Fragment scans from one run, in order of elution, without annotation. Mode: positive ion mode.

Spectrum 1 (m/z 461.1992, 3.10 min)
285.1299 | 2 / 459.1844 | 20 / 461.1992 | 100

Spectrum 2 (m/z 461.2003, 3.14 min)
102.0906 | 3 / 269.9089 | 4 / 329.8866 | 3 / 370.8725 | 3 / 458.3332 | 4 / 459.1865 | 36 / 461.1999 | 100

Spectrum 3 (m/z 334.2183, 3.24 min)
86.0612 | 5 / 98.0625 | 11 / 123.1185 | 5 / 124.0773 | 71 / 136.0628 | 8 / 164.1104 | 100 / 165.1112 | 10 / 202.1089 | 5 / 204.1275 | 6 / 209.1350 | 5 / 249.1637 | 8 / 294.9193 | 16 / 308.9155 | 8 / 312.9317 | 15

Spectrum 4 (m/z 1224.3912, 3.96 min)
129.1020 | 19 / 149.0746 | 19 / 260.1064 | 100 / 373.1902 | 42 / 520.2578 | 16 / 619.3271 | 14 / 781.9568 | 15 / 903.0176 | 16 / 903.5206 | 15 / 952.5549 | 17 / 953.0515 | 18 / 1017.0775 | 24 / 1017.5740 | 35 / 1018.0764 | 21

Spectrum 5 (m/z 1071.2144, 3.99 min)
104.0537 | 26 / 129.1019 | 45 / 149.0752 | 24 / 187.1453 | 24 / 201.1242 | 15 / 215.1387 | 25 / 232.1127 | 13 / 243.1343 | 15 / 260.1069 | 100 / 261.1098 | 16 / 300.1206 | 14 / 344.1817 | 22 / 373.1919 | 34 / 1017.0771 | 13

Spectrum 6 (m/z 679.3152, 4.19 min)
86.0963 | 2 / 110.0738 | 2 / 129.1018 | 3 / 136.0778 | 2 / 679.3148 | 100

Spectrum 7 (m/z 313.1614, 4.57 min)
85.0299 | 18 / 144.1023 | 6 / 149.0581 | 13 / 232.9336 | 9 / 260.9337 | 11 / 269.9211 | 13 / 270.9171 | 10 / 278.9426 | 7 / 288.9271 | 5 / 290.9013 | 10 / 299.9067 | 10 / 308.9106 | 9 / 313.1615 | 100

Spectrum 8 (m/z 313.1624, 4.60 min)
85.0283 | 13 / 105.0347 | 5 / 149.0582 | 11 / 255.1121 | 5 / 260.9308 | 12 / 270.9222 | 9 / 278.9437 | 6 / 283.9018 | 6 / 288.9244 | 10 / 290.8802 | 6 / 294.9113 | 5 / 308.9104 | 6 / 313.1625 | 100

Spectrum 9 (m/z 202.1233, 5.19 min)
140.9593 | 13 / 150.9572 | 6 / 156.9744 | 4 / 158.9699 | 21 / 160.9674 | 4 / 174.9852 | 20 / 176.9800 | 100 / 177.9785 | 4 / 178.9772 | 9 / 194.9911 | 40

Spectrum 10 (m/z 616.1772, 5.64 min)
475.9951 | 1 / 477.9855 | 1 / 498.1517 | 1 / 540.0042 | 2 / 543.1434 | 1 / 555.1710 | 2 / 556.1741 | 1 / 557.1641 | 27 / 558.0252 | 1 / 558.1661 | 10 / 559.1697 | 2 / 560.1713 | 1 / 614.1838 | 7 / 616.1777 | 100

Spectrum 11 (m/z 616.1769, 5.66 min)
498.1497 | 1 / 540.0073 | 1 / 543.1492 | 1 / 555.1666 | 2 / 557.1640 | 30 / 558.1660 | 11 / 559.1689 | 2 / 614.1810 | 7 / 616.1776 | 100

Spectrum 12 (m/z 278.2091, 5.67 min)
79.0546 | 5 / 84.9602 | 6 / 98.9744 | 5 / 105.0704 | 18 / 124.9905 | 16 / 131.0028 | 6 / 133.0649 | 100 / 134.0684 | 9 / 143.0019 | 14 / 161.0103 | 11 / 221.0337 | 10 / 234.9520 | 23 / 235.9570 | 6 / 252.9596 | 10

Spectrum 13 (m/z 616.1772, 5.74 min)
498.1503 | 2 / 555.1685 | 3 / 556.1669 | 1 / 557.1639 | 35 / 558.1660 | 14 / 559.1692 | 3 / 614.1818 | 8 / 616.1774 | 100

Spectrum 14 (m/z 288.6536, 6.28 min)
86.0959 | 17 / 104.1085 | 26 / 112.9911 | 11 / 125.0005 | 42 / 136.9320 | 20 / 154.9417 | 24 / 172.9514 | 14 / 180.9570 | 13 / 181.0283 | 16 / 184.0743 | 100 / 190.9640 | 15 / 198.9694 | 20 / 216.9818 | 16 / 240.0995 | 25

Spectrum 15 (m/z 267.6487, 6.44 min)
86.0964 | 21 / 104.1059 | 63 / 112.9909 | 30 / 124.9999 | 24 / 131.0016 | 16 / 136.9310 | 30 / 149.0133 | 30 / 154.9415 | 34 / 172.9526 | 29 / 180.9570 | 26 / 184.0737 | 100 / 190.9636 | 20 / 198.9668 | 32 / 216.9786 | 31

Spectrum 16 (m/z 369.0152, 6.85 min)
239.1302 | 7 / 257.1434 | 37 / 258.1470 | 4 / 275.1090 | 4 / 275.1536 | 100 / 276.1583 | 13 / 293.1642 | 28 / 294.1707 | 4 / 311.1748 | 4

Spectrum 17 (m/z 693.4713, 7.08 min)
184.0736 | 13 / 311.2960 | 3 / 513.3613 | 3 / 693.4742 | 100

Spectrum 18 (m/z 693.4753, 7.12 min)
86.0990 | 4 / 124.9995 | 5 / 184.0731 | 100 / 311.2978 | 5 / 693.4755 | 65

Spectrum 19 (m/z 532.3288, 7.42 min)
102.0917 | 20 / 311.2955 | 100 / 312.2984 | 22 / 408.3437 | 9 / 532.3284 | 36

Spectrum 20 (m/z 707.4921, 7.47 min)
184.0737 | 55 / 185.0760 | 4 / 311.2983 | 8 / 317.2014 | 3 / 522.2803 | 5 / 628.2480 | 3 / 685.3802 | 4 / 707.4913 | 100

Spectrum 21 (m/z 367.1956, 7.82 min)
181.0531 | 4 / 188.0388 | 3 / 205.0417 | 3 / 209.0473 | 5 / 215.0570 | 4 / 227.0587 | 5 / 237.0786 | 3 / 249.0782 | 4 / 267.0908 | 4 / 277.1143 | 3 / 367.1953 | 100

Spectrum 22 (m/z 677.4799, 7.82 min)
184.0730 | 20 / 185.0773 | 1 / 351.2186 | 1 / 367.1955 | 2 / 677.4817 | 100

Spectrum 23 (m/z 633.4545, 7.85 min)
311.2958 | 2 / 510.2834 | 1 / 567.2697 | 2 / 633.4560 | 100

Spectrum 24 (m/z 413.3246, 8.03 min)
311.2929 | 3 / 339.2252 | 4 / 357.2319 | 3 / 369.2105 | 20 / 370.2086 | 4 / 413.3254 | 100

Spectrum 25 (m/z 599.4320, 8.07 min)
319.1984 | 17 / 320.1997 | 4 / 337.2049 | 100 / 338.2085 | 16 / 355.2180 | 17 / 356.2250 | 3

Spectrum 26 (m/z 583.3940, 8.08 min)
319.1917 | 5 / 321.2305 | 5 / 337.2063 | 7 / 583.3951 | 100

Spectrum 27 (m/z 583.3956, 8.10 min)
240.9205 | 6 / 337.2041 | 8 / 519.2635 | 4 / 537.1233 | 5 / 580.3504 | 4 / 583.3948 | 100

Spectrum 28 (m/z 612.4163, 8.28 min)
591.4329 | 3 / 609.3835 | 3 / 612.4149 | 100

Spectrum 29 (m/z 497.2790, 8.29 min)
90.9763 | 6 / 158.9660 | 12 / 184.0698 | 6 / 301.2117 | 4 / 359.2303 | 4 / 441.2200 | 24 / 442.2097 | 7 / 494.3222 | 4 / 497.2782 | 100

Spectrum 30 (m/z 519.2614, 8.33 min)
516.3940 | 7 / 519.2609 | 100

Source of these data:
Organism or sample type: Mus musculus
Acquired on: impact
Study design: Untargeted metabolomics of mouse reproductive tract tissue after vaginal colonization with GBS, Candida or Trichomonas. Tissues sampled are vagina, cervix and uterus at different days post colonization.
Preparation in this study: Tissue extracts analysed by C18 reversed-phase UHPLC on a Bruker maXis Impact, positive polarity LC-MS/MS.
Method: C18 RP-UHPLC positive maXis Impact
Material: vagina
